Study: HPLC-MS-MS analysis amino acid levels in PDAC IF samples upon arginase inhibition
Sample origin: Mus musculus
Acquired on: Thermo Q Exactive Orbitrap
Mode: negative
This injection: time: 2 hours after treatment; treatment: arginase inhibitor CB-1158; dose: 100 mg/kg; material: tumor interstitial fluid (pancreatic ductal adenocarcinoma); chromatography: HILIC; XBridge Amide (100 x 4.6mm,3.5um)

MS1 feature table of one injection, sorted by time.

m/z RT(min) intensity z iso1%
398.825 11.41 2.2e4 - -
132.955 11.44 2.7e4 - -
133.019 11.44 2.3e4 - -
103.040 11.47 6.3e5 - -
89.003 11.47 7.8e4 - -
99.971 11.47 4.1e4 - -
137.025 11.47 4.0e4 - -
201.136 11.47 4.0e4 - -
140.973 11.47 3.3e4 - -
132.900 11.47 2.3e4 - -
125.900 11.49 3.3e4 - -
254.974 11.49 2.1e4 - -
134.895 11.52 4.6e5 - -
158.993 11.52 1.9e5 - -
142.999 11.52 1.4e5 - -
136.892 11.52 1.4e5 - -
236.916 11.52 4.8e4 - -
214.922 11.52 3.3e4 - -
140.956 11.52 3.2e4 - -
180.840 11.52 2.8e4 - -
176.949 11.54 1.7e5 - -
178.945 11.54 1.4e5 - -
234.920 11.54 3.7e4 - -
288.909 11.54 3.7e4 - -
330.956 11.54 2.9e4 - -
292.899 11.54 2.9e4 - -
296.937 11.54 2.8e4 - -
200.986 11.54 2.4e4 - -
290.904 11.54 2.3e4 - -
260.952 11.54 2.0e4 - -
98.967 11.57 4.3e5 - -
89.047 11.57 7.5e4 - -
238.912 11.57 5.5e4 - -
100.969 11.57 3.1e4 - -
180.941 11.57 2.4e4 - -
294.942 11.57 2.2e4 - -
157.063 11.57 1.9e4 - -
90.028 11.59 8.0e5 - -
141.012 11.59 7.1e4 - -
89.034 11.59 5.1e4 - -
89.036 11.59 4.4e4 - -
88.993 11.62 9.1e4 - -
121.031 11.62 3.6e4 - -
202.988 11.65 3.4e4 - -
103.040 11.67 5.9e5 - -
130.093 11.67 2.4e4 - -
234.098 11.67 1.9e4 - -
90.028 11.69 7.5e5 - -
85.008 11.69 2.5e4 - -
140.972 11.69 2.5e4 - -
235.974 11.69 1.9e4 - -
138.074 11.72 7.2e4 - -
89.015 11.72 5.7e4 - -
145.087 11.72 2.4e4 - -
61.990 11.72 2.0e4 - -
89.056 11.74 9.9e4 - -
138.084 11.74 9.3e4 - -
243.099 11.74 2.0e4 - -
137.041 11.74 2.0e4 - -
125.900 11.77 3.4e4 - -
140.012 11.79 6.9e5 - -
137.925 11.79 3.1e4 - -
206.081 11.79 2.0e4 - -
239.016 11.79 2.0e4 - -
103.040 11.82 6.0e5 - -
134.018 11.82 1.9e5 - -
163.074 11.82 1.7e5 - -
138.076 11.82 1.3e5 - -
315.150 11.82 1.1e5 - -
321.160 11.82 9.8e4 - -
165.041 11.82 8.0e4 - -
146.046 11.82 6.7e4 - -
145.062 11.82 3.8e4 - -
397.154 11.82 3.5e4 - -
258.118 11.82 3.4e4 - -
219.093 11.82 2.9e4 - -
157.087 11.82 2.7e4 - -
235.067 11.82 2.6e4 - -
274.026 11.82 2.5e4 - -
227.070 11.82 2.1e4 - -
294.029 11.82 2.1e4 - -
174.041 11.82 1.9e4 - -
381.180 11.82 1.9e4 - -
138.137 11.84 2.0e5 - -
154.062 11.84 1.3e5 - -
132.031 11.84 7.5e4 - -
354.106 11.84 6.7e4 - -
198.049 11.84 5.7e4 - -
131.077 11.84 4.5e4 - -
214.023 11.84 4.4e4 - -
124.999 11.84 4.3e4 - -
133.009 11.84 3.3e4 - -
137.338 11.84 2.8e4 - -
137.755 11.84 2.6e4 - -
336.095 11.84 2.2e4 - -
185.046 11.84 1.9e4 - -
137.096 11.87 7.8e5 - -
234.081 11.87 3.3e5 - -
196.052 11.87 1.8e5 - -
135.030 11.87 1.6e5 - -
